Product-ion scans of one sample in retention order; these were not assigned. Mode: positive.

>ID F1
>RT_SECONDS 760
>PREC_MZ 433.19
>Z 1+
|| mass || INTENSITY (%) ||
|| 413.42 || 100 ||
|| 414.27 || 90 ||
|| 396.39 || 70 ||
|| 395.42 || 61 ||
|| 319.21 || 49 ||
|| 279.18 || 49 ||
|| 416.22 || 41 ||
|| 320.92 || 39 ||
|| 415.34 || 33 ||
|| 413.74 || 31 ||
|| 414.56 || 31 ||
|| 412.01 || 28 ||
|| 383.26 || 25 ||
|| 423.85 || 24 ||
|| 418.03 || 23 ||
|| 322.83 || 22 ||
|| 423.26 || 22 ||
|| 364.16 || 22 ||
$$$$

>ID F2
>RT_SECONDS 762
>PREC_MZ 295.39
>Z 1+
|| mass || INTENSITY (%) ||
|| 277.10 || 100 ||
|| 277.31 || 63 ||
|| 279.11 || 59 ||
|| 278.21 || 58 ||
|| 250.26 || 54 ||
|| 285.50 || 54 ||
|| 287.18 || 46 ||
|| 276.20 || 45 ||
|| 253.27 || 42 ||
|| 196.30 || 39 ||
|| 257.77 || 37 ||
|| 264.23 || 34 ||
|| 261.23 || 33 ||
|| 139.38 || 33 ||
|| 166.16 || 33 ||
|| 253.73 || 33 ||
|| 212.00 || 24 ||
|| 194.13 || 23 ||
$$$$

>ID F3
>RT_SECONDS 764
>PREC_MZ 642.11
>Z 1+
|| mass || INTENSITY (%) ||
|| 623.27 || 100 ||
|| 605.76 || 82 ||
|| 538.25 || 81 ||
|| 606.59 || 80 ||
|| 625.33 || 72 ||
|| 609.76 || 69 ||
|| 461.01 || 68 ||
|| 597.26 || 64 ||
|| 624.17 || 62 ||
|| 628.76 || 58 ||
|| 533.64 || 54 ||
|| 332.76 || 52 ||
|| 631.21 || 51 ||
|| 588.66 || 51 ||
|| 587.64 || 50 ||
|| 559.51 || 45 ||
|| 634.63 || 45 ||
|| 479.10 || 43 ||
$$$$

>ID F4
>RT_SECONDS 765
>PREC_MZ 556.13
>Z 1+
|| mass || INTENSITY (%) ||
|| 425.20 || 100 ||
|| 537.39 || 29 ||
|| 538.23 || 25 ||
|| 426.07 || 22 ||
|| 425.43 || 17 ||
|| 427.21 || 17 ||
|| 295.12 || 14 ||
|| 518.96 || 14 ||
|| 540.18 || 11 ||
|| 546.19 || 11 ||
|| 513.78 || 10 ||
|| 485.08 || 9 ||
|| 538.40 || 9 ||
|| 531.40 || 8 ||
|| 474.13 || 8 ||
|| 247.24 || 8 ||
|| 532.44 || 8 ||
|| 548.51 || 8 ||
$$$$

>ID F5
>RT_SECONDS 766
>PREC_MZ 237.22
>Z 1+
|| mass || INTENSITY (%) ||
|| 214.09 || 100 ||
|| 216.13 || 57 ||
|| 198.14 || 45 ||
|| 222.34 || 41 ||
|| 219.22 || 38 ||
|| 220.10 || 34 ||
|| 230.76 || 27 ||
|| 229.88 || 25 ||
|| 190.27 || 22 ||
|| 214.27 || 21 ||
|| 196.18 || 20 ||
|| 193.79 || 20 ||
|| 181.25 || 19 ||
|| 219.47 || 17 ||
|| 221.34 || 17 ||
|| 191.30 || 16 ||
|| 201.38 || 15 ||
|| 200.26 || 15 ||
$$$$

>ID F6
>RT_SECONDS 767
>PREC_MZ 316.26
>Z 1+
|| mass || INTENSITY (%) ||
|| 299.22 || 100 ||
|| 298.13 || 75 ||
|| 297.11 || 62 ||
|| 293.65 || 44 ||
|| 273.14 || 40 ||
|| 269.21 || 31 ||
|| 271.14 || 29 ||
|| 283.61 || 29 ||
|| 300.95 || 27 ||
|| 301.62 || 25 ||
|| 280.25 || 23 ||
|| 262.66 || 19 ||
|| 309.13 || 18 ||
|| 276.76 || 17 ||
|| 282.75 || 17 ||
|| 300.09 || 17 ||
|| 294.94 || 16 ||
|| 295.38 || 16 ||
$$$$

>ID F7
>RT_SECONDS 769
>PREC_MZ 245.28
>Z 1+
|| mass || INTENSITY (%) ||
|| 226.21 || 100 ||
|| 201.28 || 56 ||
|| 205.08 || 54 ||
|| 227.25 || 53 ||
|| 200.22 || 48 ||
|| 217.24 || 46 ||
|| 230.23 || 42 ||
|| 209.14 || 41 ||
|| 229.23 || 34 ||
|| 227.85 || 34 ||
|| 161.13 || 32 ||
|| 220.78 || 27 ||
|| 228.24 || 24 ||
|| 154.04 || 21 ||
|| 211.49 || 19 ||
|| 127.53 || 16 ||
|| 222.15 || 16 ||
|| 204.15 || 16 ||
$$$$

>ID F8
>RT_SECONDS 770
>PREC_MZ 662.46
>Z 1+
|| mass || INTENSITY (%) ||
|| 551.35 || 100 ||
|| 495.32 || 60 ||
|| 607.43 || 56 ||
|| 552.22 || 52 ||
|| 644.10 || 38 ||
|| 642.65 || 36 ||
|| 643.33 || 29 ||
|| 608.39 || 24 ||
|| 499.20 || 23 ||
|| 496.28 || 22 ||
|| 622.51 || 22 ||
|| 551.61 || 21 ||
|| 338.37 || 19 ||
|| 545.13 || 18 ||
|| 607.72 || 15 ||
|| 644.80 || 14 ||
|| 627.99 || 14 ||
|| 626.23 || 13 ||
$$$$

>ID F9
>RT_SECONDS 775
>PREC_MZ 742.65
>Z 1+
|| mass || INTENSITY (%) ||
|| 503.07 || 100 ||
|| 429.06 || 66 ||
|| 299.11 || 47 ||
|| 359.00 || 29 ||
|| 300.18 || 25 ||
|| 355.13 || 21 ||
|| 724.40 || 19 ||
|| 504.03 || 19 ||
|| 713.19 || 18 ||
|| 503.30 || 15 ||
|| 723.27 || 15 ||
|| 726.33 || 15 ||
|| 705.79 || 14 ||
|| 722.48 || 13 ||
|| 282.88 || 13 ||
|| 697.26 || 13 ||
|| 725.35 || 13 ||
|| 733.22 || 12 ||
$$$$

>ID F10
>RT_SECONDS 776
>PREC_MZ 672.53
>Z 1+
|| mass || INTENSITY (%) ||
|| 650.94 || 100 ||
|| 655.58 || 97 ||
|| 597.70 || 91 ||
|| 654.38 || 91 ||
|| 612.84 || 83 ||
|| 447.12 || 81 ||
|| 653.29 || 73 ||
|| 428.63 || 71 ||
|| 626.26 || 71 ||
|| 638.35 || 67 ||
|| 448.13 || 63 ||
|| 558.59 || 62 ||
|| 598.14 || 62 ||
|| 637.95 || 61 ||
|| 633.35 || 61 ||
|| 663.76 || 56 ||
|| 351.64 || 54 ||
|| 635.88 || 53 ||
$$$$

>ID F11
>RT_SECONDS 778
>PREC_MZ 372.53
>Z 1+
|| mass || INTENSITY (%) ||
|| 355.10 || 100 ||
|| 356.22 || 86 ||
|| 354.24 || 55 ||
|| 353.17 || 47 ||
|| 353.50 || 31 ||
|| 356.46 || 31 ||
|| 340.51 || 30 ||
|| 345.22 || 29 ||
|| 355.29 || 29 ||
|| 357.17 || 28 ||
|| 327.12 || 27 ||
|| 258.34 || 26 ||
|| 334.51 || 25 ||
|| 328.01 || 24 ||
|| 347.70 || 24 ||
|| 363.87 || 23 ||
|| 269.21 || 23 ||
|| 350.63 || 23 ||
$$$$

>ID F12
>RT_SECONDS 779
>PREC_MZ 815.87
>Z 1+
|| mass || INTENSITY (%) ||
|| 355.15 || 100 ||
|| 761.01 || 35 ||
|| 503.11 || 27 ||
|| 503.97 || 20 ||
|| 777.44 || 19 ||
|| 797.44 || 17 ||
|| 722.14 || 16 ||
|| 778.84 || 16 ||
|| 269.01 || 14 ||
|| 299.19 || 14 ||
|| 680.51 || 14 ||
|| 720.76 || 13 ||
|| 605.26 || 12 ||
|| 356.15 || 12 ||
|| 636.19 || 12 ||
|| 285.05 || 11 ||
|| 357.02 || 11 ||
|| 787.88 || 11 ||
$$$$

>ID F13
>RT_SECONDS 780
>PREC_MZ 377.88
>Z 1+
|| mass || INTENSITY (%) ||
|| 358.26 || 100 ||
|| 315.18 || 89 ||
|| 359.14 || 66 ||
|| 345.24 || 65 ||
|| 340.31 || 65 ||
|| 341.13 || 58 ||
|| 185.33 || 39 ||
|| 360.94 || 39 ||
|| 245.21 || 38 ||
|| 213.21 || 37 ||
|| 332.18 || 35 ||
|| 263.22 || 33 ||
|| 217.27 || 30 ||
|| 360.17 || 30 ||
|| 229.31 || 30 ||
|| 348.23 || 30 ||
|| 247.15 || 29 ||
|| 198.38 || 29 ||
$$$$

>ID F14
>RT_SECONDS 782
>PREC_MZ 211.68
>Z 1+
|| mass || INTENSITY (%) ||
|| 193.33 || 100 ||
|| 204.52 || 66 ||
|| 175.32 || 47 ||
|| 167.38 || 34 ||
|| 173.22 || 28 ||
|| 192.05 || 28 ||
|| 177.40 || 26 ||
|| 170.22 || 23 ||
|| 182.18 || 20 ||
|| 193.54 || 20 ||
|| 212.06 || 20 ||
|| 185.32 || 19 ||
|| 192.47 || 17 ||
|| 194.47 || 15 ||
|| 166.43 || 15 ||
|| 194.06 || 14 ||
|| 155.62 || 13 ||
|| 153.26 || 13 ||
$$$$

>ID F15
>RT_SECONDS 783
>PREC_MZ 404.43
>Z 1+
|| mass || INTENSITY (%) ||
|| 386.24 || 100 ||
|| 387.30 || 78 ||
|| 385.11 || 69 ||
|| 385.39 || 47 ||
|| 366.95 || 41 ||
|| 368.15 || 40 ||
|| 388.27 || 38 ||
|| 291.14 || 35 ||
|| 387.85 || 33 ||
|| 395.10 || 31 ||
|| 293.16 || 29 ||
|| 395.68 || 28 ||
|| 263.19 || 27 ||
|| 390.51 || 26 ||
|| 381.82 || 26 ||
|| 352.42 || 25 ||
|| 346.25 || 23 ||
|| 380.96 || 23 ||
$$$$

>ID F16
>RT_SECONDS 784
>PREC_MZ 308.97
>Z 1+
|| mass || INTENSITY (%) ||
|| 291.22 || 100 ||
|| 292.12 || 87 ||
|| 196.23 || 69 ||
|| 302.76 || 40 ||
|| 298.51 || 33 ||
|| 261.49 || 27 ||
|| 262.18 || 26 ||
|| 284.42 || 23 ||
|| 237.24 || 20 ||
|| 273.24 || 19 ||
|| 289.90 || 19 ||
|| 289.18 || 18 ||
|| 145.63 || 17 ||
|| 280.34 || 17 ||
|| 173.63 || 16 ||
|| 269.13 || 16 ||
|| 232.19 || 16 ||
|| 209.38 || 15 ||
$$$$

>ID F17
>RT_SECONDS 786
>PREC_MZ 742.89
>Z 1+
|| mass || INTENSITY (%) ||
|| 503.08 || 100 ||
|| 299.08 || 70 ||
|| 504.07 || 36 ||
|| 429.08 || 34 ||
|| 705.05 || 21 ||
|| 300.08 || 16 ||
|| 430.02 || 15 ||
|| 721.38 || 13 ||
|| 581.26 || 13 ||
|| 355.98 || 13 ||
|| 636.63 || 12 ||
|| 706.24 || 12 ||
|| 433.13 || 11 ||
|| 731.88 || 10 ||
|| 685.40 || 10 ||
|| 725.77 || 10 ||
|| 723.54 || 9 ||
|| 702.90 || 9 ||
$$$$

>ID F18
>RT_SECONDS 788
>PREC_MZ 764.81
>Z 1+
|| mass || INTENSITY (%) ||
|| 731.12 || 100 ||
|| 745.18 || 90 ||
|| 627.01 || 73 ||
|| 755.83 || 70 ||
|| 744.01 || 70 ||
|| 676.00 || 65 ||
|| 725.80 || 54 ||
|| 727.45 || 53 ||
|| 749.13 || 53 ||
|| 747.95 || 52 ||
|| 727.09 || 50 ||
|| 735.26 || 49 ||
|| 650.76 || 47 ||
|| 521.13 || 46 ||
|| 745.63 || 45 ||
|| 719.63 || 41 ||
|| 746.21 || 40 ||
|| 737.38 || 40 ||
$$$$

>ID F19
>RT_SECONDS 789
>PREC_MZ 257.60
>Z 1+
|| mass || INTENSITY (%) ||
|| 238.29 || 100 ||
|| 241.11 || 97 ||
|| 250.01 || 82 ||
|| 239.31 || 72 ||
|| 183.13 || 49 ||
|| 235.29 || 46 ||
|| 247.63 || 46 ||
|| 215.15 || 42 ||
|| 238.51 || 40 ||
|| 240.19 || 37 ||
|| 213.24 || 37 ||
|| 241.40 || 36 ||
|| 212.13 || 35 ||
|| 223.36 || 35 ||
|| 252.13 || 30 ||
|| 228.16 || 28 ||
|| 195.38 || 27 ||
|| 198.22 || 24 ||
$$$$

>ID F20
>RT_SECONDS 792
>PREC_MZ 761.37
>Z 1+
|| mass || INTENSITY (%) ||
|| 744.06 || 100 ||
|| 741.69 || 60 ||
|| 752.38 || 42 ||
|| 723.69 || 32 ||
|| 674.13 || 31 ||
|| 754.26 || 28 ||
|| 743.39 || 28 ||
|| 723.96 || 25 ||
|| 744.53 || 25 ||
|| 577.01 || 23 ||
|| 654.01 || 23 ||
|| 702.88 || 22 ||
|| 665.88 || 21 ||
|| 748.13 || 20 ||
|| 498.88 || 20 ||
|| 408.13 || 19 ||
|| 745.09 || 19 ||
|| 635.90 || 19 ||
$$$$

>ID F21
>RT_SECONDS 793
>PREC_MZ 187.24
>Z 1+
|| mass || INTENSITY (%) ||
|| 169.42 || 100 ||
|| 127.46 || 75 ||
|| 164.13 || 49 ||
|| 136.24 || 32 ||
|| 127.80 || 26 ||
|| 169.65 || 25 ||
|| 129.28 || 19 ||
|| 126.61 || 18 ||
|| 109.56 || 18 ||
|| 164.47 || 17 ||
|| 115.42 || 16 ||
|| 128.17 || 16 ||
|| 146.26 || 15 ||
|| 170.21 || 14 ||
|| 134.50 || 12 ||
|| 155.38 || 12 ||
|| 137.47 || 12 ||
|| 110.22 || 11 ||
$$$$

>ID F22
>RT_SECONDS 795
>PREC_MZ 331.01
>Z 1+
|| mass || INTENSITY (%) ||
|| 314.19 || 100 ||
|| 313.29 || 98 ||
|| 312.20 || 95 ||
|| 307.10 || 52 ||
|| 294.14 || 37 ||
|| 286.08 || 32 ||
|| 275.96 || 32 ||
|| 314.40 || 32 ||
|| 245.11 || 27 ||
|| 311.43 || 27 ||
|| 239.48 || 27 ||
|| 296.32 || 22 ||
|| 216.38 || 21 ||
|| 302.02 || 21 ||
|| 284.23 || 21 ||
|| 298.26 || 19 ||
|| 315.35 || 18 ||
|| 283.27 || 18 ||
$$$$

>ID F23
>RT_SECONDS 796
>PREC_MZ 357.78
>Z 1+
|| mass || INTENSITY (%) ||
|| 340.22 || 100 ||
|| 338.21 || 95 ||
|| 339.14 || 83 ||
|| 227.34 || 75 ||
|| 341.15 || 71 ||
|| 199.33 || 63 ||
|| 250.15 || 61 ||
|| 347.68 || 38 ||
|| 283.29 || 37 ||
|| 311.05 || 35 ||
|| 310.20 || 32 ||
|| 322.15 || 31 ||
|| 317.82 || 30 ||
|| 268.20 || 29 ||
|| 282.20 || 28 ||
|| 312.95 || 26 ||
|| 242.15 || 25 ||
|| 338.40 || 24 ||
$$$$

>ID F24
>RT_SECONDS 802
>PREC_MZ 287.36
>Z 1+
|| mass || INTENSITY (%) ||
|| 269.22 || 100 ||
|| 271.21 || 81 ||
|| 132.49 || 74 ||
|| 241.25 || 64 ||
|| 270.25 || 61 ||
|| 263.85 || 37 ||
|| 268.13 || 35 ||
|| 216.38 || 22 ||
|| 164.76 || 21 ||
|| 196.25 || 19 ||
|| 271.59 || 18 ||
|| 127.76 || 17 ||
|| 274.26 || 17 ||
|| 212.63 || 14 ||
|| 215.88 || 14 ||
|| 276.47 || 14 ||
|| 252.91 || 14 ||
|| 256.63 || 13 ||
$$$$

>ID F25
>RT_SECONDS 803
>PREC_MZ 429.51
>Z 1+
|| mass || INTENSITY (%) ||
|| 413.28 || 100 ||
|| 412.33 || 73 ||
|| 411.31 || 65 ||
|| 410.11 || 43 ||
|| 395.42 || 41 ||
|| 331.20 || 38 ||
|| 422.25 || 36 ||
|| 393.27 || 31 ||
|| 318.98 || 27 ||
|| 410.50 || 23 ||
|| 415.22 || 21 ||
|| 396.32 || 20 ||
|| 413.52 || 19 ||
|| 320.97 || 19 ||
|| 209.15 || 18 ||
|| 394.20 || 17 ||
|| 297.09 || 17 ||
|| 231.31 || 17 ||
$$$$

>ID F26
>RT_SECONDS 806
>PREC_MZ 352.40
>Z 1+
|| mass || INTENSITY (%) ||
|| 329.32 || 100 ||
|| 330.32 || 24 ||
|| 329.54 || 23 ||
|| 335.16 || 16 ||
|| 334.24 || 7 ||
|| 333.27 || 7 ||
|| 336.21 || 6 ||
|| 309.30 || 4 ||
|| 336.70 || 4 ||
|| 289.25 || 4 ||
|| 331.30 || 4 ||
|| 345.44 || 4 ||
|| 316.76 || 4 ||
|| 308.31 || 4 ||
|| 221.28 || 4 ||
|| 244.01 || 4 ||
|| 325.35 || 3 ||
|| 343.91 || 3 ||
$$$$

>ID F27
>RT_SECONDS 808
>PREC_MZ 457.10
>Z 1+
|| mass || INTENSITY (%) ||
|| 411.31 || 100 ||
|| 439.23 || 85 ||
|| 413.36 || 83 ||
|| 441.23 || 67 ||
|| 359.17 || 67 ||
|| 438.18 || 64 ||
|| 302.19 || 59 ||
|| 432.63 || 57 ||
|| 430.26 || 46 ||
|| 326.17 || 46 ||
|| 434.24 || 43 ||
|| 437.36 || 42 ||
|| 321.01 || 38 ||
|| 412.26 || 37 ||
|| 327.11 || 36 ||
|| 325.63 || 36 ||
|| 360.21 || 36 ||
|| 342.16 || 35 ||
$$$$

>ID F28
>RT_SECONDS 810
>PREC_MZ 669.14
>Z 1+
|| mass || INTENSITY (%) ||
|| 429.14 || 100 ||
|| 651.09 || 69 ||
|| 430.11 || 51 ||
|| 656.38 || 49 ||
|| 649.29 || 43 ||
|| 631.42 || 39 ||
|| 556.75 || 39 ||
|| 651.39 || 37 ||
|| 633.70 || 37 ||
|| 639.90 || 35 ||
|| 602.63 || 30 ||
|| 623.98 || 28 ||
|| 655.26 || 27 ||
|| 612.38 || 27 ||
|| 529.57 || 27 ||
|| 558.20 || 25 ||
|| 658.25 || 25 ||
|| 569.66 || 25 ||
$$$$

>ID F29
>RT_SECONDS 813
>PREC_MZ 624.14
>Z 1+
|| mass || INTENSITY (%) ||
|| 616.25 || 100 ||
|| 455.63 || 50 ||
|| 608.32 || 48 ||
|| 609.88 || 46 ||
|| 606.74 || 46 ||
|| 509.76 || 43 ||
|| 580.04 || 43 ||
|| 592.38 || 41 ||
|| 571.05 || 38 ||
|| 551.02 || 38 ||
|| 464.19 || 37 ||
|| 539.65 || 34 ||
|| 586.78 || 33 ||
|| 607.39 || 31 ||
|| 399.01 || 31 ||
|| 490.88 || 28 ||
|| 364.22 || 28 ||
|| 342.13 || 27 ||
$$$$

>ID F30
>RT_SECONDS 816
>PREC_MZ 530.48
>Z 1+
|| mass || INTENSITY (%) ||
|| 320.14 || 100 ||
|| 510.56 || 95 ||
|| 511.18 || 95 ||
|| 520.49 || 91 ||
|| 516.88 || 91 ||
|| 512.23 || 74 ||
|| 513.17 || 68 ||
|| 376.25 || 67 ||
|| 514.31 || 58 ||
|| 492.95 || 53 ||
|| 470.77 || 52 ||
|| 401.16 || 48 ||
|| 431.26 || 48 ||
|| 511.49 || 47 ||
|| 522.76 || 44 ||
|| 506.19 || 44 ||
|| 302.20 || 43 ||
|| 507.63 || 43 ||
$$$$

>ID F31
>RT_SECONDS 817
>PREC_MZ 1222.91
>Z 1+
|| mass || INTENSITY (%) ||
|| 1222.88 || 100 ||
|| 1040.11 || 34 ||
|| 1223.15 || 31 ||
|| 878.05 || 12 ||
|| 1040.32 || 5 ||
|| 716.00 || 3 ||
|| 1041.19 || 2 ||
$$$$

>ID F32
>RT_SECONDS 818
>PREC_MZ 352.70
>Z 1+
|| mass || INTENSITY (%) ||
|| 329.36 || 100 ||
|| 330.31 || 21 ||
|| 335.18 || 11 ||
|| 329.63 || 8 ||
|| 335.39 || 8 ||
|| 308.19 || 7 ||
|| 336.24 || 6 ||
|| 333.19 || 6 ||
|| 312.15 || 6 ||
|| 334.22 || 6 ||
|| 337.32 || 6 ||
|| 331.19 || 5 ||
|| 331.66 || 4 ||
|| 338.36 || 3 ||
|| 311.22 || 3 ||
|| 321.14 || 3 ||
$$$$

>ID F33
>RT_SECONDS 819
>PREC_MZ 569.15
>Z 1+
|| mass || INTENSITY (%) ||
|| 551.30 || 100 ||
|| 557.43 || 71 ||
|| 552.92 || 70 ||
|| 561.31 || 65 ||
|| 544.13 || 59 ||
|| 549.21 || 56 ||
|| 549.51 || 56 ||
|| 550.41 || 56 ||
|| 496.78 || 54 ||
|| 532.07 || 53 ||
|| 546.54 || 47 ||
|| 512.12 || 45 ||
|| 524.78 || 45 ||
|| 533.65 || 44 ||
|| 559.13 || 38 ||
|| 533.09 || 36 ||
|| 342.51 || 36 ||
|| 522.30 || 36 ||
$$$$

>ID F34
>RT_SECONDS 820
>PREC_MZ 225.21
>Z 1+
|| mass || INTENSITY (%) ||
|| 187.14 || 100 ||
|| 217.76 || 15 ||
|| 184.97 || 15 ||
|| 208.18 || 14 ||
|| 204.01 || 13 ||
|| 214.86 || 11 ||
|| 207.18 || 11 ||
|| 183.12 || 8 ||
|| 203.03 || 8 ||
|| 187.51 || 7 ||
|| 205.11 || 6 ||
|| 202.57 || 6 ||
|| 149.26 || 5 ||
|| 201.03 || 5 ||
|| 216.51 || 4 ||
|| 206.33 || 4 ||
|| 137.38 || 4 ||
|| 169.01 || 4 ||
$$$$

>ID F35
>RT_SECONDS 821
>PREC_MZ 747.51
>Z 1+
|| mass || INTENSITY (%) ||
|| 747.61 || 100 ||
|| 729.36 || 83 ||
|| 677.51 || 68 ||
|| 622.51 || 67 ||
|| 728.73 || 64 ||
|| 736.63 || 58 ||
|| 645.63 || 54 ||
|| 709.46 || 54 ||
|| 709.82 || 49 ||
|| 710.80 || 47 ||
|| 739.51 || 43 ||
|| 734.27 || 41 ||
|| 683.63 || 39 ||
|| 679.46 || 38 ||
|| 727.58 || 37 ||
|| 648.39 || 35 ||
|| 724.76 || 33 ||
|| 662.63 || 32 ||
$$$$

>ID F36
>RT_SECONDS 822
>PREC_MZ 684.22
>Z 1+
|| mass || INTENSITY (%) ||
|| 667.63 || 100 ||
|| 679.38 || 90 ||
|| 673.01 || 80 ||
|| 536.01 || 79 ||
|| 630.88 || 78 ||
|| 648.77 || 77 ||
|| 664.43 || 76 ||
|| 645.01 || 75 ||
|| 666.91 || 70 ||
|| 528.76 || 70 ||
|| 621.26 || 70 ||
|| 660.63 || 64 ||
|| 583.38 || 62 ||
|| 664.19 || 59 ||
|| 657.38 || 58 ||
|| 635.63 || 58 ||
|| 642.28 || 58 ||
|| 669.38 || 55 ||
$$$$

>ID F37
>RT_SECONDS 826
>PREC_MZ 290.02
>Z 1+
|| mass || INTENSITY (%) ||
|| 271.30 || 100 ||
|| 247.08 || 36 ||
|| 253.12 || 32 ||
|| 280.77 || 29 ||
|| 269.24 || 29 ||
|| 238.26 || 29 ||
|| 270.17 || 25 ||
|| 258.06 || 25 ||
|| 272.28 || 25 ||
|| 243.10 || 24 ||
|| 277.63 || 23 ||
|| 254.14 || 22 ||
|| 281.13 || 21 ||
|| 246.26 || 19 ||
|| 252.01 || 19 ||
|| 251.13 || 18 ||
|| 289.77 || 18 ||
|| 244.30 || 16 ||
$$$$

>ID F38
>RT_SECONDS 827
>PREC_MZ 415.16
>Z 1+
|| mass || INTENSITY (%) ||
|| 396.25 || 100 ||
|| 397.19 || 82 ||
|| 395.34 || 44 ||
|| 398.13 || 32 ||
|| 402.88 || 31 ||
|| 399.26 || 23 ||
|| 352.16 || 20 ||
|| 405.28 || 18 ||
|| 395.66 || 16 ||
|| 385.14 || 16 ||
|| 371.20 || 14 ||
|| 374.06 || 13 ||
|| 282.14 || 13 ||
|| 284.20 || 13 ||
|| 310.13 || 13 ||
|| 357.76 || 12 ||
|| 390.01 || 12 ||
|| 378.27 || 12 ||
$$$$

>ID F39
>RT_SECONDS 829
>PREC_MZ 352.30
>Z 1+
|| mass || INTENSITY (%) ||
|| 329.38 || 100 ||
|| 330.38 || 17 ||
|| 334.05 || 11 ||
|| 336.14 || 10 ||
|| 345.26 || 9 ||
|| 335.21 || 8 ||
|| 333.25 || 7 ||
|| 330.79 || 6 ||
|| 287.59 || 5 ||
|| 329.68 || 5 ||
|| 294.26 || 4 ||
|| 145.40 || 4 ||
|| 349.30 || 4 ||
|| 309.11 || 3 ||
|| 262.13 || 3 ||
|| 305.22 || 3 ||
$$$$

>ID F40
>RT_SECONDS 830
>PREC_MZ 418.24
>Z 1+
|| mass || INTENSITY (%) ||
|| 303.19 || 100 ||
|| 400.31 || 96 ||
|| 401.20 || 90 ||
|| 263.25 || 85 ||
|| 382.34 || 66 ||
|| 402.12 || 65 ||
|| 399.24 || 58 ||
|| 384.18 || 54 ||
|| 366.28 || 46 ||
|| 229.26 || 41 ||
|| 404.88 || 38 ||
|| 383.16 || 37 ||
|| 374.13 || 35 ||
|| 264.18 || 33 ||
|| 287.09 || 31 ||
|| 364.44 || 27 ||
|| 410.85 || 27 ||
|| 333.76 || 24 ||
$$$$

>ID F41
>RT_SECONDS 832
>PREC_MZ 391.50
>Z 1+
|| mass || INTENSITY (%) ||
|| 359.21 || 100 ||
|| 372.29 || 99 ||
|| 374.14 || 75 ||
|| 354.30 || 69 ||
|| 375.23 || 49 ||
|| 373.19 || 43 ||
|| 356.24 || 42 ||
|| 355.13 || 35 ||
|| 374.57 || 27 ||
|| 360.16 || 25 ||
|| 227.26 || 23 ||
|| 283.09 || 23 ||
|| 359.38 || 22 ||
|| 149.30 || 22 ||
|| 280.20 || 22 ||
|| 338.26 || 21 ||
|| 363.12 || 21 ||
|| 383.71 || 20 ||
$$$$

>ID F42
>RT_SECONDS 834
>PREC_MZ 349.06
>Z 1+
|| mass || INTENSITY (%) ||
|| 331.17 || 100 ||
|| 219.25 || 94 ||
|| 330.22 || 68 ||
|| 332.21 || 44 ||
|| 313.15 || 33 ||
|| 274.21 || 25 ||
|| 339.64 || 24 ||
|| 333.08 || 24 ||
|| 220.19 || 22 ||
|| 277.76 || 19 ||
|| 218.21 || 16 ||
|| 325.12 || 15 ||
|| 312.19 || 14 ||
|| 305.76 || 14 ||
|| 328.22 || 13 ||
|| 329.34 || 13 ||
|| 219.50 || 13 ||
|| 310.01 || 13 ||
$$$$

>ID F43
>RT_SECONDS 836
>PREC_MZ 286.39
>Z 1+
|| mass || INTENSITY (%) ||
|| 269.29 || 100 ||
|| 268.10 || 83 ||
|| 241.19 || 62 ||
|| 267.26 || 47 ||
|| 132.42 || 43 ||
|| 263.90 || 32 ||
|| 242.14 || 28 ||
|| 173.34 || 26 ||
|| 271.22 || 25 ||
|| 270.32 || 24 ||
|| 156.21 || 23 ||
|| 201.33 || 23 ||
|| 249.15 || 21 ||
|| 227.27 || 21 ||
|| 276.14 || 20 ||
|| 213.42 || 18 ||
|| 268.26 || 18 ||
|| 228.21 || 18 ||
$$$$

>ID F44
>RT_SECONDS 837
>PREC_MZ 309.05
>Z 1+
|| mass || INTENSITY (%) ||
|| 196.22 || 100 ||
|| 290.18 || 52 ||
|| 291.10 || 36 ||
|| 292.15 || 27 ||
|| 263.08 || 25 ||
|| 309.25 || 24 ||
|| 287.17 || 24 ||
|| 264.18 || 22 ||
|| 289.49 || 22 ||
|| 206.13 || 18 ||
|| 299.90 || 18 ||
|| 251.35 || 17 ||
|| 196.60 || 17 ||
|| 262.59 || 17 ||
|| 192.13 || 16 ||
|| 299.26 || 16 ||
|| 292.39 || 16 ||
|| 261.97 || 16 ||
$$$$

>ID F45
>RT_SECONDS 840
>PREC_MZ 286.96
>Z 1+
|| mass || INTENSITY (%) ||
|| 269.19 || 100 ||
|| 132.50 || 63 ||
|| 271.26 || 44 ||
|| 227.38 || 25 ||
|| 241.18 || 24 ||
|| 247.23 || 23 ||
|| 270.16 || 22 ||
|| 128.50 || 20 ||
|| 256.25 || 19 ||
|| 181.35 || 18 ||
|| 175.35 || 17 ||
|| 215.27 || 17 ||
|| 245.00 || 16 ||
|| 249.19 || 16 ||
|| 223.27 || 15 ||
|| 251.13 || 15 ||
|| 245.83 || 15 ||
|| 263.84 || 14 ||
$$$$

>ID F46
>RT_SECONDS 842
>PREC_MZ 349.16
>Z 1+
|| mass || INTENSITY (%) ||
|| 219.29 || 100 ||
|| 331.21 || 73 ||
|| 330.19 || 39 ||
|| 339.80 || 37 ||
|| 332.19 || 19 ||
|| 338.63 || 18 ||
|| 329.32 || 16 ||
|| 313.26 || 14 ||
|| 342.29 || 14 ||
|| 274.19 || 13 ||
|| 314.00 || 12 ||
|| 309.01 || 12 ||
|| 208.13 || 11 ||
|| 217.15 || 10 ||
|| 327.77 || 9 ||
|| 306.01 || 9 ||
|| 281.03 || 8 ||
|| 312.38 || 8 ||
$$$$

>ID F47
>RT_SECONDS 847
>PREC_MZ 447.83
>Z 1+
|| mass || INTENSITY (%) ||
|| 302.18 || 100 ||
|| 430.12 || 89 ||
|| 429.23 || 87 ||
|| 431.17 || 60 ||
|| 263.23 || 41 ||
|| 217.30 || 38 ||
|| 428.23 || 36 ||
|| 245.19 || 33 ||
|| 431.93 || 32 ||
|| 411.30 || 31 ||
|| 389.02 || 30 ||
|| 412.27 || 29 ||
|| 437.71 || 28 ||
|| 406.63 || 26 ||
|| 401.19 || 26 ||
|| 393.52 || 25 ||
|| 388.12 || 25 ||
|| 402.19 || 23 ||
$$$$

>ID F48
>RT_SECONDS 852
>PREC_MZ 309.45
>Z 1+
|| mass || INTENSITY (%) ||
|| 196.29 || 100 ||
|| 291.25 || 32 ||
|| 302.76 || 29 ||
|| 292.14 || 28 ||
|| 290.08 || 25 ||
|| 293.17 || 24 ||
|| 154.35 || 22 ||
|| 297.20 || 22 ||
|| 209.76 || 22 ||
|| 264.20 || 21 ||
|| 299.69 || 21 ||
|| 179.51 || 20 ||
|| 286.99 || 19 ||
|| 249.21 || 19 ||
|| 276.26 || 19 ||
|| 195.26 || 19 ||
|| 197.22 || 18 ||
|| 269.58 || 17 ||
$$$$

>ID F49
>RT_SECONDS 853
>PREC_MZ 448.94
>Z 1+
|| mass || INTENSITY (%) ||
|| 302.21 || 100 ||
|| 431.19 || 77 ||
|| 429.24 || 75 ||
|| 217.28 || 69 ||
|| 245.22 || 60 ||
|| 432.26 || 58 ||
|| 433.17 || 47 ||
|| 411.36 || 47 ||
|| 303.16 || 41 ||
|| 439.77 || 39 ||
|| 420.72 || 34 ||
|| 299.26 || 31 ||
|| 440.76 || 28 ||
|| 333.15 || 26 ||
|| 413.24 || 25 ||
|| 205.24 || 25 ||
|| 332.27 || 25 ||
|| 430.16 || 24 ||
$$$$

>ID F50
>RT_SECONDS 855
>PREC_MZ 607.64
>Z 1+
|| mass || INTENSITY (%) ||
|| 588.34 || 100 ||
|| 598.76 || 90 ||
|| 589.22 || 88 ||
|| 591.27 || 69 ||
|| 590.33 || 60 ||
|| 505.88 || 57 ||
|| 509.29 || 56 ||
|| 597.71 || 50 ||
|| 440.01 || 48 ||
|| 595.63 || 47 ||
|| 343.38 || 47 ||
|| 591.62 || 46 ||
|| 530.01 || 46 ||
|| 346.22 || 45 ||
|| 572.20 || 43 ||
|| 270.13 || 41 ||
|| 564.13 || 41 ||
|| 543.13 || 38 ||
$$$$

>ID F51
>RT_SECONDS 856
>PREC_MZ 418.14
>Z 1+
|| mass || INTENSITY (%) ||
|| 263.20 || 100 ||
|| 400.21 || 90 ||
|| 303.17 || 64 ||
|| 399.30 || 42 ||
|| 382.33 || 39 ||
|| 401.12 || 37 ||
|| 398.45 || 35 ||
|| 384.21 || 32 ||
|| 366.29 || 32 ||
|| 407.58 || 29 ||
|| 364.26 || 28 ||
|| 402.23 || 27 ||
|| 381.30 || 27 ||
|| 400.53 || 27 ||
|| 380.75 || 27 ||
|| 385.63 || 22 ||
|| 365.15 || 22 ||
|| 390.17 || 21 ||
$$$$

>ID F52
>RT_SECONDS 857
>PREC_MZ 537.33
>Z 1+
|| mass || INTENSITY (%) ||
|| 518.12 || 100 ||
|| 519.05 || 75 ||
|| 285.43 || 68 ||
|| 521.66 || 66 ||
|| 520.19 || 58 ||
|| 529.85 || 55 ||
|| 493.25 || 51 ||
|| 472.02 || 50 ||
|| 510.76 || 46 ||
|| 517.69 || 45 ||
|| 504.22 || 44 ||
|| 521.08 || 43 ||
|| 529.26 || 43 ||
|| 501.03 || 42 ||
|| 482.10 || 42 ||
|| 519.71 || 39 ||
|| 509.29 || 38 ||
|| 497.50 || 38 ||
$$$$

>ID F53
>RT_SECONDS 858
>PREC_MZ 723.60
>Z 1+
|| mass || INTENSITY (%) ||
|| 635.47 || 100 ||
|| 705.57 || 84 ||
|| 707.40 || 63 ||
|| 705.84 || 58 ||
|| 706.39 || 52 ||
|| 699.38 || 46 ||
|| 712.87 || 32 ||
|| 688.21 || 31 ||
|| 640.13 || 30 ||
|| 627.63 || 27 ||
|| 568.51 || 27 ||
|| 636.49 || 27 ||
|| 716.03 || 25 ||
|| 702.01 || 24 ||
|| 580.26 || 23 ||
|| 501.38 || 23 ||
|| 402.01 || 23 ||
|| 604.26 || 22 ||
$$$$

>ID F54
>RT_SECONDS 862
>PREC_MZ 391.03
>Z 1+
|| mass || INTENSITY (%) ||
|| 372.29 || 100 ||
|| 359.22 || 85 ||
|| 374.27 || 65 ||
|| 354.32 || 50 ||
|| 373.24 || 48 ||
|| 371.22 || 41 ||
|| 356.23 || 39 ||
|| 348.88 || 27 ||
|| 279.29 || 27 ||
|| 245.18 || 23 ||
|| 261.23 || 19 ||
|| 336.18 || 19 ||
|| 344.00 || 19 ||
|| 367.76 || 18 ||
|| 283.30 || 18 ||
|| 377.16 || 18 ||
|| 381.94 || 17 ||
|| 149.30 || 16 ||
$$$$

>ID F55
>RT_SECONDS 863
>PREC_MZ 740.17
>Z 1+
|| mass || INTENSITY (%) ||
|| 299.04 || 100 ||
|| 503.16 || 91 ||
|| 725.26 || 55 ||
|| 709.76 || 51 ||
|| 705.63 || 49 ||
|| 693.88 || 43 ||
|| 720.24 || 39 ||
|| 722.41 || 39 ||
|| 429.17 || 37 ||
|| 719.38 || 37 ||
|| 728.13 || 33 ||
|| 484.76 || 31 ||
|| 658.90 || 29 ||
|| 728.76 || 29 ||
|| 723.21 || 29 ||
|| 721.40 || 28 ||
|| 358.96 || 25 ||
|| 433.01 || 24 ||
$$$$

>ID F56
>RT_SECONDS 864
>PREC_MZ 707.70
|| mass || INTENSITY (%) ||
|| 671.02 || 100 ||
|| 689.37 || 81 ||
|| 688.63 || 67 ||
|| 674.88 || 62 ||
|| 688.15 || 56 ||
|| 696.70 || 51 ||
|| 686.76 || 47 ||
|| 695.63 || 46 ||
|| 599.24 || 41 ||
|| 668.72 || 40 ||
|| 654.88 || 40 ||
|| 674.42 || 37 ||
|| 637.63 || 33 ||
|| 672.79 || 33 ||
|| 524.04 || 32 ||
|| 662.37 || 32 ||
|| 627.43 || 30 ||
|| 694.88 || 30 ||
$$$$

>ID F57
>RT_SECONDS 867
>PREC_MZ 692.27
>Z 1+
|| mass || INTENSITY (%) ||
|| 673.20 || 100 ||
|| 674.40 || 95 ||
|| 672.18 || 76 ||
|| 637.29 || 75 ||
|| 654.91 || 63 ||
|| 676.90 || 50 ||
|| 543.26 || 46 ||
|| 675.13 || 45 ||
|| 486.16 || 43 ||
|| 462.17 || 43 ||
|| 624.84 || 41 ||
|| 672.64 || 40 ||
|| 619.20 || 39 ||
|| 656.28 || 39 ||
|| 623.68 || 37 ||
|| 636.30 || 37 ||
|| 658.31 || 32 ||
|| 562.13 || 32 ||
$$$$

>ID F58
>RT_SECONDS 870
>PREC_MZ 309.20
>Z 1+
|| mass || INTENSITY (%) ||
|| 196.26 || 100 ||
|| 291.34 || 37 ||
|| 273.51 || 26 ||
|| 197.12 || 26 ||
|| 295.26 || 25 ||
|| 290.14 || 25 ||
|| 154.28 || 24 ||
|| 249.29 || 23 ||
|| 285.07 || 19 ||
|| 261.85 || 18 ||
|| 224.17 || 15 ||
|| 289.01 || 14 ||
|| 275.18 || 14 ||
|| 250.16 || 14 ||
|| 309.05 || 13 ||
|| 278.09 || 12 ||
|| 296.87 || 12 ||
|| 287.01 || 11 ||
$$$$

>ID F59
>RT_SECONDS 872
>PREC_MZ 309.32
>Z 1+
|| mass || INTENSITY (%) ||
|| 196.25 || 100 ||
|| 291.18 || 37 ||
|| 264.16 || 27 ||
|| 292.17 || 26 ||
|| 210.54 || 22 ||
|| 272.10 || 21 ||
|| 293.04 || 19 ||
|| 290.23 || 16 ||
|| 286.01 || 15 ||
|| 288.00 || 12 ||
|| 221.40 || 12 ||
|| 196.51 || 10 ||
|| 170.13 || 9 ||
|| 241.36 || 9 ||
|| 300.70 || 8 ||
|| 275.76 || 8 ||
|| 197.20 || 8 ||
|| 279.01 || 8 ||
$$$$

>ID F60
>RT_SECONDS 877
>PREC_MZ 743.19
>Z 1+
|| mass || INTENSITY (%) ||
|| 503.06 || 100 ||
|| 429.11 || 41 ||
|| 504.09 || 33 ||
|| 299.05 || 30 ||
|| 300.13 || 22 ||
|| 716.77 || 22 ||
|| 430.06 || 16 ||
|| 301.11 || 13 ||
|| 671.13 || 13 ||
|| 723.39 || 12 ||
|| 359.08 || 12 ||
|| 417.15 || 12 ||
|| 579.33 || 11 ||
|| 448.76 || 11 ||
|| 705.70 || 11 ||
|| 632.13 || 11 ||
|| 725.06 || 10 ||
|| 542.13 || 10 ||
$$$$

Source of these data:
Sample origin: Actinobacteria
MS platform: amaZon ETD
Preparation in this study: 1 L cultures in IPS-2 medium extracted with EtOAc or BuOH; 100 ug analysed by LC-MS/MS on amaZon ETD ion trap.
This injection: method: amaZon ETD ion trap; strain: CNX657; extract: butanol; medium: IPS-2
Dataset: actinomycete CNQ796, CNQ027, CNP993, CNP994, CNT335, CNX449, CNX657 extracts
Keywords: actinobacteria
Repository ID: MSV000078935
